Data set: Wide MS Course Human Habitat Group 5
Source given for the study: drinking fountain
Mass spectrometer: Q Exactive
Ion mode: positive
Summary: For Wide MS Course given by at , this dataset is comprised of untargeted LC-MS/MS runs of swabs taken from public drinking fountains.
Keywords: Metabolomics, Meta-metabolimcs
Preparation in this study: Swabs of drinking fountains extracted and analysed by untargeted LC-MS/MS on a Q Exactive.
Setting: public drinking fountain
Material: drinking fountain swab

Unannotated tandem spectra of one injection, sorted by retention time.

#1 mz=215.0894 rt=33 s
strong (>30%): 99.044 157.026
medium (5-30%): 90.949 109.066 133.991 143.977 168.998 173.012 191.026 215.089

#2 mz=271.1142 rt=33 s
strong (>30%): 173.012 191.023
medium (5-30%): 84.961 99.045 192.914 210.924 220.908 239.092 248.904 266.915

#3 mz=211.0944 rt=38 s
strong (>30%): 211.097
medium (5-30%): 105.035 149.060 167.070 193.088 195.104
weak (<5%): 95.051 95.087 113.965 193.933

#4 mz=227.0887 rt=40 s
strong (>30%): 90.977 167.070 181.049 227.089
medium (5-30%): 113.964 163.940 181.953 195.066 201.047 209.082

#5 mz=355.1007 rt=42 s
strong (>30%): 140.068
medium (5-30%): 90.978 192.042 308.904 355.105
weak (<5%): 220.937

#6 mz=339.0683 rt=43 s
strong (>30%): 261.130
medium (5-30%): 140.070 206.094 339.071

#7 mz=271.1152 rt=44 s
strong (>30%): 201.024 213.021 229.019 231.031 247.026 249.042
medium (5-30%): 192.913 239.093 248.904 266.915

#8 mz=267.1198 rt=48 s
strong (>30%): 209.078 216.894 244.886 245.014
medium (5-30%): 99.045 123.082 184.992 203.003 210.084 234.904

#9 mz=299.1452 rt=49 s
strong (>30%): 299.146
weak (<5%): 89.061 116.072 151.041 191.025 231.035 241.107 255.127 273.067 281.137

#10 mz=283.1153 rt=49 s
strong (>30%): 283.115
medium (5-30%): 89.061 133.087 167.071 239.152
weak (<5%): 121.030 121.066 223.999 225.075 265.107

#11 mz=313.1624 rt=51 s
strong (>30%): 149.060 313.167
medium (5-30%): 105.035 177.052 308.905
weak (<5%): 151.040

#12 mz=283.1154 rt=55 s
strong (>30%): 89.061 133.088 165.091 239.152 265.017
medium (5-30%): 99.045 125.097 218.997 243.034 253.088

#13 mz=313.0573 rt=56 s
strong (>30%): 149.060 183.099 267.051
medium (5-30%): 124.953 184.105 217.077 219.072 237.083 249.045 268.058

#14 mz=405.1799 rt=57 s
strong (>30%): 199.064 217.075 245.070
medium (5-30%): 167.072 227.059 227.095 246.077 263.080 341.168 359.180

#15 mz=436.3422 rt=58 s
strong (>30%): 149.025
medium (5-30%): 140.069 150.028 167.036
weak (<5%): 140.820

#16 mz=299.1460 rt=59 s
strong (>30%): 299.146
medium (5-30%): 140.069 281.141
weak (<5%): 89.061 139.050 165.204 194.945 241.108 248.826 287.319

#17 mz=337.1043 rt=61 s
strong (>30%): 143.881 206.094

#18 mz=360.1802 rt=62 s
strong (>30%): 123.046 140.047 155.070 199.060
medium (5-30%): 85.030 140.069 156.076 163.076 181.052 193.052

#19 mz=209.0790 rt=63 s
strong (>30%): 149.060 187.030 205.038 209.079
medium (5-30%): 105.034 151.075 177.057 192.105 200.922 203.941

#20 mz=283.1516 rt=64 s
strong (>30%): 283.156
medium (5-30%): 89.061 225.110 239.153
weak (<5%): 99.045 109.066 121.029 133.087 239.132 265.147

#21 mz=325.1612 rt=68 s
strong (>30%): 325.161
medium (5-30%): 140.070 307.156
weak (<5%): 94.027 257.238 307.119

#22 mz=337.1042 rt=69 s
strong (>30%): 90.977 100.106

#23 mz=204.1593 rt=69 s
strong (>30%): 146.060 188.070
medium (5-30%): 139.982 144.083 159.094 189.076

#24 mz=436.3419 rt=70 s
strong (>30%): 149.025
medium (5-30%): 140.069 150.029 167.034

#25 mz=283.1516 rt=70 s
strong (>30%): 89.061 121.030 133.088 225.113 239.153
medium (5-30%): 95.050 109.066 152.060 225.076 265.107

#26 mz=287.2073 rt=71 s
strong (>30%): 90.978 182.154 287.207
medium (5-30%): 114.104 130.099 184.170 189.128 220.934 228.163 230.084

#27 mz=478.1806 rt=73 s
strong (>30%): 159.076 176.103 303.086
medium (5-30%): 113.072 151.040 258.314 353.226
weak (<5%): 90.882 174.211

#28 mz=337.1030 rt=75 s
strong (>30%): 79.949 181.085 200.142 223.835 269.333 315.890

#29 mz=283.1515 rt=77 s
strong (>30%): 84.961 89.061 99.045 225.076 225.111 239.153 265.145 267.124
medium (5-30%): 133.088 215.060

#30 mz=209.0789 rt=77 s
strong (>30%): 149.062 209.082
medium (5-30%): 95.051 105.034 109.066 151.077 177.057 192.105 200.922 203.938

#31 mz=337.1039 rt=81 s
strong (>30%): 234.150 321.064
medium (5-30%): 94.050 140.070 167.073

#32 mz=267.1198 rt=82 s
strong (>30%): 199.030 209.081 216.895 244.886
medium (5-30%): 84.961 93.071 99.045 209.015 227.025 234.904

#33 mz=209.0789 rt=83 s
strong (>30%): 105.035 109.066 149.060 203.938 209.082
medium (5-30%): 99.046 151.075 177.057 192.105 200.922

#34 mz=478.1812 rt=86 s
strong (>30%): 159.076 176.103
medium (5-30%): 113.072 160.082 177.109
weak (<5%): 115.088

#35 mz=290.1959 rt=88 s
strong (>30%): 123.044 139.039
medium (5-30%): 95.050 124.049 140.044 147.044 151.077 165.055 207.065 209.120

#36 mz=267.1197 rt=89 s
strong (>30%): 244.890 245.015
medium (5-30%): 99.045 123.046 123.082 207.103 209.081 227.004 246.017 251.130

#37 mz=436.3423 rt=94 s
strong (>30%): 149.025
medium (5-30%): 134.020 140.070 150.028 167.036 167.072
weak (<5%): 91.925 134.011 164.105 366.112

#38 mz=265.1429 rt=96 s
strong (>30%): 119.086 135.080 161.096 165.091 175.075 175.114 187.112 201.127 203.107 247.133

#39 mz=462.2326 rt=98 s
strong (>30%): 247.133 265.143
medium (5-30%): 135.082 175.075 187.114 203.110 211.115 217.126 229.126 266.147

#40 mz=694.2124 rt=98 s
strong (>30%): 139.039
medium (5-30%): 163.040 259.065 283.060 287.055 299.055 301.070 421.099 439.103 591.159

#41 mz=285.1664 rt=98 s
strong (>30%): 285.167
medium (5-30%): 267.156
weak (<5%): 86.098 228.141 239.059 257.070 267.128 268.163

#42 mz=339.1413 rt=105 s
strong (>30%): 339.141
medium (5-30%): 139.041 185.084 239.093 251.128 321.137 323.152
weak (<5%): 123.045 140.070 153.056

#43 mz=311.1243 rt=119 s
strong (>30%): 211.075
medium (5-30%): 201.046 212.078 225.091 251.106 253.086 254.089 269.116 275.106
weak (<5%): 249.092

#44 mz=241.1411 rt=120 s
strong (>30%): 95.051 99.046 101.061 107.087 109.067 111.082 123.082 149.098 207.141 223.137

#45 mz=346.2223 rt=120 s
strong (>30%): 211.075
medium (5-30%): 185.081 212.079 225.091 251.106 253.086 265.144 275.106 283.154 311.127

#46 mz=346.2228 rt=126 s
strong (>30%): 175.075 185.081 211.075 265.144 267.159
medium (5-30%): 99.045 137.060 167.073 181.086 253.086

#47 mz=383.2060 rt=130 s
strong (>30%): 383.205
medium (5-30%): 140.068 307.151 365.195 367.209
weak (<5%): 181.051 308.158 325.163 365.157 366.200

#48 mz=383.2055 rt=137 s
strong (>30%): 383.205
medium (5-30%): 140.068 234.990 237.021 239.037 307.151 365.193 367.209
weak (<5%): 251.129 325.162

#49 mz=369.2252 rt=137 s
strong (>30%): 140.070 351.181 351.220
medium (5-30%): 123.045 124.088 167.070 225.112 295.156 352.185 352.224

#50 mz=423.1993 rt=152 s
strong (>30%): 140.070 167.070
medium (5-30%): 161.062 163.078 165.091 168.076 181.088 193.089 405.196 407.212

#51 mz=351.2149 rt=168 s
strong (>30%): 99.045 123.080 125.098 167.070 251.129 293.173 310.093 333.172 333.211 335.188

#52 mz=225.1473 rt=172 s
strong (>30%): 207.138 225.146
medium (5-30%): 99.044 107.086 109.101 121.101 123.081 137.096 149.096 167.107

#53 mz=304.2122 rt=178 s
strong (>30%): 181.049
medium (5-30%): 97.066 99.046 107.087 121.103 144.046 163.112 182.053 219.021 237.028

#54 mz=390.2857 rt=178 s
strong (>30%): 149.023
medium (5-30%): 150.026 167.034 291.195 309.205
weak (<5%): 209.153

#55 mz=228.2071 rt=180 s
strong (>30%): 105.034 149.060
medium (5-30%): 95.050 150.063 163.028 181.038 184.169 197.012 207.054 215.023

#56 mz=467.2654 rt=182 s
strong (>30%): 467.264
medium (5-30%): 121.028 140.068 449.253
weak (<5%): 139.039 185.083 251.129 351.182 363.127 409.220

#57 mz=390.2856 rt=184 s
strong (>30%): 149.023
medium (5-30%): 167.034 309.206
weak (<5%): 125.096 150.027 291.195 327.216

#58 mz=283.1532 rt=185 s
strong (>30%): 99.044 101.060 109.065 137.096 205.122 223.133 247.133 253.106 265.143 283.157

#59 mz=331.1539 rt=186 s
strong (>30%): 137.060 149.060 151.075 167.070 189.091 227.107 255.101 287.128 331.157
medium (5-30%): 163.075

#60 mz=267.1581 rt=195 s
strong (>30%): 99.044 267.157
medium (5-30%): 81.071 107.086 119.086 123.081 151.074 183.102 209.117 249.148
